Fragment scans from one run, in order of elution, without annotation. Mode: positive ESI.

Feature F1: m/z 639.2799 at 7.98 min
pic 451.2135 / 16
pic 452.2153 / 14
pic 465.2267 / 17
pic 466.2327 / 23
pic 492.2130 / 14
pic 503.2411 / 23
pic 504.2507 / 11
pic 521.2523 / 14
pic 523.2427 / 13
pic 538.2531 / 28
pic 539.2573 / 19
pic 547.2349 / 11
pic 565.2455 / 26
pic 639.2781 / 100

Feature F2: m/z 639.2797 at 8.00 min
pic 451.2130 / 21
pic 465.2245 / 25
pic 493.2547 / 32
pic 494.2607 / 17
pic 503.2462 / 21
pic 504.2406 / 17
pic 521.2499 / 22
pic 523.2336 / 19
pic 537.2507 / 17
pic 538.2565 / 50
pic 539.2606 / 17
pic 565.2437 / 31
pic 566.2424 / 17
pic 639.2800 / 100

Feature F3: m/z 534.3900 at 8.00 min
pic 121.0607 / 8
pic 135.0268 / 9
pic 174.0772 / 8
pic 197.1326 / 8
pic 391.2519 / 8
pic 397.3152 / 8
pic 448.3162 / 30
pic 449.3144 / 11
pic 534.3926 / 100

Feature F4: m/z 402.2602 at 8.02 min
pic 98.0609 / 23
pic 99.0662 / 6
pic 126.0550 / 18
pic 154.0838 / 8
pic 157.0975 / 6
pic 165.0896 / 6
pic 176.0662 / 16
pic 323.1631 / 5
pic 386.9718 / 6
pic 402.2595 / 100

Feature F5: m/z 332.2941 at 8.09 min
pic 105.0697 / 48
pic 106.0734 / 6
pic 122.0937 / 15
pic 132.0538 / 6
pic 143.0865 / 5
pic 228.2325 / 4
pic 271.2388 / 4
pic 295.2779 / 4
pic 332.2950 / 100

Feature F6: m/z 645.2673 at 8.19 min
pic 224.1132 / 7
pic 279.1354 / 6
pic 479.2760 / 6
pic 537.2236 / 52
pic 538.2264 / 17
pic 555.2481 / 6
pic 581.2123 / 19
pic 582.2150 / 11
pic 601.2760 / 12
pic 602.2752 / 6
pic 628.2535 / 8
pic 642.2074 / 9
pic 643.2582 / 6
pic 645.2683 / 100

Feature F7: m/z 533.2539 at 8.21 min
pic 131.0921 / 9
pic 439.2414 / 9
pic 445.2216 / 10
pic 460.2235 / 9
pic 460.3620 / 9
pic 461.2620 / 14
pic 462.2761 / 14
pic 474.2447 / 17
pic 475.2413 / 8
pic 500.2111 / 13
pic 504.1641 / 8
pic 515.2447 / 10
pic 516.2296 / 9
pic 533.2526 / 100

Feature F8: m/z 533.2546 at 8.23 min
pic 445.2050 / 3
pic 446.2455 / 5
pic 459.2197 / 3
pic 460.2228 / 3
pic 461.2650 / 7
pic 462.2711 / 3
pic 474.2411 / 13
pic 475.2463 / 9
pic 490.2336 / 4
pic 505.2557 / 8
pic 506.2558 / 3
pic 517.2283 / 3
pic 518.2228 / 3
pic 533.2547 / 100

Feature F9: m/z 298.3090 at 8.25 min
pic 102.0916 / 10
pic 135.1104 / 6
pic 151.1486 / 5
pic 228.2313 / 27
pic 229.2354 / 9
pic 239.2379 / 13
pic 240.2411 / 7
pic 257.2475 / 48
pic 258.2462 / 9
pic 275.2583 / 11
pic 276.2686 / 5
pic 298.3081 / 100

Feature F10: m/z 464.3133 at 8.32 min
pic 118.0627 / 5
pic 139.0977 / 9
pic 140.0553 / 6
pic 148.0981 / 5
pic 173.1039 / 5
pic 189.0532 / 5
pic 207.0403 / 3
pic 382.3066 / 18
pic 383.3120 / 7
pic 464.3125 / 100

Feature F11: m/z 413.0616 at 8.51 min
pic 98.0039 / 11
pic 122.9806 / 13
pic 125.0273 / 16
pic 127.0314 / 11
pic 140.0518 / 100
pic 142.0478 / 15
pic 153.0438 / 16
pic 252.9958 / 10
pic 256.9913 / 16
pic 392.0740 / 17
pic 393.0731 / 42
pic 394.0775 / 17
pic 410.0656 / 10
pic 411.0619 / 55

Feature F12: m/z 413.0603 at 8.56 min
pic 98.0028 / 10
pic 109.0644 / 8
pic 127.0312 / 12
pic 140.0518 / 100
pic 141.0535 / 11
pic 142.0483 / 25
pic 145.1046 / 15
pic 153.0491 / 13
pic 179.0814 / 10
pic 191.0200 / 10
pic 374.0842 / 8
pic 393.0768 / 13
pic 394.0790 / 13
pic 411.0621 / 32

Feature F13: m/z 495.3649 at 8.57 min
pic 155.0853 / 6
pic 182.0599 / 7
pic 185.0323 / 5
pic 495.3669 / 100

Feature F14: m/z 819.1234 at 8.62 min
pic 98.0044 / 7
pic 101.0759 / 5
pic 125.0263 / 10
pic 140.0527 / 100
pic 141.0538 / 6
pic 142.0492 / 9
pic 153.0469 / 7
pic 358.2165 / 6
pic 396.2901 / 5
pic 398.2292 / 5
pic 817.1284 / 11
pic 817.4385 / 5
pic 817.4906 / 5
pic 819.1224 / 20

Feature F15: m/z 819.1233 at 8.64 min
pic 98.0051 / 6
pic 140.0527 / 100
pic 141.0561 / 10
pic 142.0490 / 5
pic 344.2551 / 5
pic 817.1253 / 9
pic 819.1243 / 17

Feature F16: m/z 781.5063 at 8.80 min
pic 140.0518 / 14
pic 185.0396 / 14
pic 243.0831 / 10
pic 373.1041 / 19
pic 413.2120 / 16
pic 485.2381 / 10
pic 495.2930 / 14
pic 497.2366 / 10
pic 567.3127 / 31
pic 568.3132 / 14
pic 609.3552 / 12
pic 624.3726 / 10
pic 763.5076 / 13
pic 781.5051 / 100

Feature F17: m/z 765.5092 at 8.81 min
pic 235.2154 / 9
pic 312.2546 / 11
pic 416.2212 / 14
pic 495.2945 / 13
pic 496.2965 / 12
pic 511.2867 / 24
pic 548.2427 / 13
pic 549.2404 / 10
pic 593.2384 / 9
pic 608.2621 / 16
pic 609.2669 / 9
pic 762.3474 / 12
pic 763.4642 / 10
pic 765.5123 / 100

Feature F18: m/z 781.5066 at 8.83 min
pic 301.0892 / 10
pic 315.1049 / 13
pic 413.2135 / 17
pic 487.3764 / 11
pic 495.2908 / 19
pic 496.2948 / 10
pic 567.3142 / 33
pic 568.3179 / 19
pic 609.3569 / 12
pic 623.3781 / 16
pic 637.3925 / 12
pic 707.4329 / 17
pic 763.4899 / 9
pic 781.5062 / 100

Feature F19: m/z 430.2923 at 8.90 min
pic 98.0603 / 31
pic 99.0643 / 4
pic 111.0634 / 1
pic 126.0541 / 27
pic 126.0892 / 1
pic 127.0585 / 2
pic 147.0309 / 1
pic 154.0856 / 9
pic 155.0890 / 2
pic 176.0673 / 9
pic 194.0787 / 2
pic 333.2155 / 1
pic 361.2633 / 1
pic 430.2909 / 100

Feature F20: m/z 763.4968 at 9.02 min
pic 120.0988 / 9
pic 199.1079 / 7
pic 203.0456 / 7
pic 291.1898 / 11
pic 292.1921 / 9
pic 306.1658 / 7
pic 309.2426 / 8
pic 325.2327 / 8
pic 430.2311 / 10
pic 495.2894 / 25
pic 496.3013 / 12
pic 509.2726 / 23
pic 510.2765 / 11
pic 763.4969 / 100

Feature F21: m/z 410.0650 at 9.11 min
pic 140.0523 / 100
pic 141.0517 / 13
pic 142.0483 / 6
pic 153.0449 / 5
pic 254.9921 / 5
pic 318.1035 / 6
pic 373.0886 / 13
pic 374.0881 / 28
pic 375.0859 / 17
pic 391.0775 / 9
pic 392.0777 / 19
pic 393.0745 / 11
pic 394.0744 / 6
pic 410.0660 / 12

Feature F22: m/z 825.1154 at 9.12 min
pic 140.0527 / 100
pic 141.0553 / 14
pic 142.0486 / 12
pic 360.2343 / 4
pic 500.3316 / 13
pic 665.0469 / 5
pic 666.0537 / 4
pic 667.0427 / 9
pic 821.1227 / 14
pic 822.1194 / 9
pic 823.1197 / 21
pic 825.1170 / 8

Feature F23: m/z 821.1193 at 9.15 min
pic 99.0129 / 6
pic 140.0527 / 100
pic 141.0569 / 20
pic 142.0511 / 8
pic 143.0523 / 6
pic 178.1234 / 6
pic 183.0535 / 7
pic 190.0867 / 7
pic 254.9967 / 6
pic 277.1784 / 10
pic 388.2096 / 6
pic 818.1208 / 6
pic 819.1271 / 11
pic 821.1222 / 21

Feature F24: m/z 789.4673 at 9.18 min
pic 254.9953 / 10
pic 325.2712 / 10
pic 366.2425 / 24
pic 367.2376 / 9
pic 368.1992 / 16
pic 380.2548 / 18
pic 382.2136 / 8
pic 390.2409 / 11
pic 430.2354 / 24
pic 431.2430 / 13
pic 432.2004 / 8
pic 446.2138 / 16
pic 786.2964 / 9
pic 789.4662 / 100

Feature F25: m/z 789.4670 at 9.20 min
pic 159.1189 / 8
pic 300.1391 / 13
pic 352.2234 / 8
pic 368.2029 / 10
pic 380.2533 / 12
pic 382.2101 / 8
pic 398.2030 / 7
pic 430.2366 / 11
pic 431.2347 / 10
pic 433.2030 / 11
pic 446.2132 / 16
pic 447.2256 / 9
pic 787.5462 / 10
pic 789.4657 / 100

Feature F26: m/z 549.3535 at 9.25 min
pic 109.1015 / 8
pic 125.0793 / 7
pic 130.0816 / 7
pic 166.0717 / 5
pic 183.1390 / 8
pic 265.1913 / 7
pic 271.1317 / 7
pic 368.2666 / 7
pic 546.3478 / 5
pic 547.4272 / 8
pic 549.3517 / 100

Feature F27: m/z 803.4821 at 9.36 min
pic 134.0974 / 5
pic 314.1537 / 9
pic 366.2364 / 6
pic 367.2356 / 9
pic 374.2179 / 9
pic 380.2508 / 10
pic 382.2217 / 6
pic 430.9914 / 5
pic 438.1609 / 5
pic 446.2099 / 15
pic 496.9045 / 5
pic 513.2983 / 6
pic 800.5488 / 5
pic 803.4808 / 100

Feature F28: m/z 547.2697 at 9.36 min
pic 97.0270 / 15
pic 209.1031 / 13
pic 406.2253 / 13
pic 435.2569 / 35
pic 436.2556 / 19
pic 461.2270 / 17
pic 476.2159 / 19
pic 504.2297 / 14
pic 505.2774 / 13
pic 515.2460 / 22
pic 516.2465 / 18
pic 520.2467 / 25
pic 521.2908 / 43
pic 547.2703 / 100

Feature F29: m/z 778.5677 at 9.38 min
pic 135.1173 / 11
pic 217.1966 / 12
pic 235.2045 / 11
pic 239.2323 / 10
pic 309.2424 / 14
pic 310.2411 / 21
pic 313.2711 / 100
pic 314.2746 / 14
pic 416.2240 / 13
pic 495.4034 / 19
pic 496.4128 / 11
pic 497.3062 / 16
pic 509.3005 / 15
pic 547.4714 / 16

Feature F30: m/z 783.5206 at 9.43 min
pic 281.1657 / 11
pic 301.1408 / 12
pic 393.2960 / 100
pic 394.2997 / 26
pic 413.2639 / 53
pic 414.2700 / 12
pic 453.2171 / 13
pic 454.2040 / 11
pic 497.3060 / 10
pic 709.4503 / 55
pic 710.4495 / 20
pic 711.4437 / 12
pic 765.5201 / 10
pic 783.5210 / 75

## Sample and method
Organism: Alcyonacea (coral)
Acquired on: maXis 4G
Preparation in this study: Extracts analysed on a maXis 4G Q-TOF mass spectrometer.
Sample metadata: method: maXis 4G, LC-MS/MS; material: coral extract
Data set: SIO coral
MassIVE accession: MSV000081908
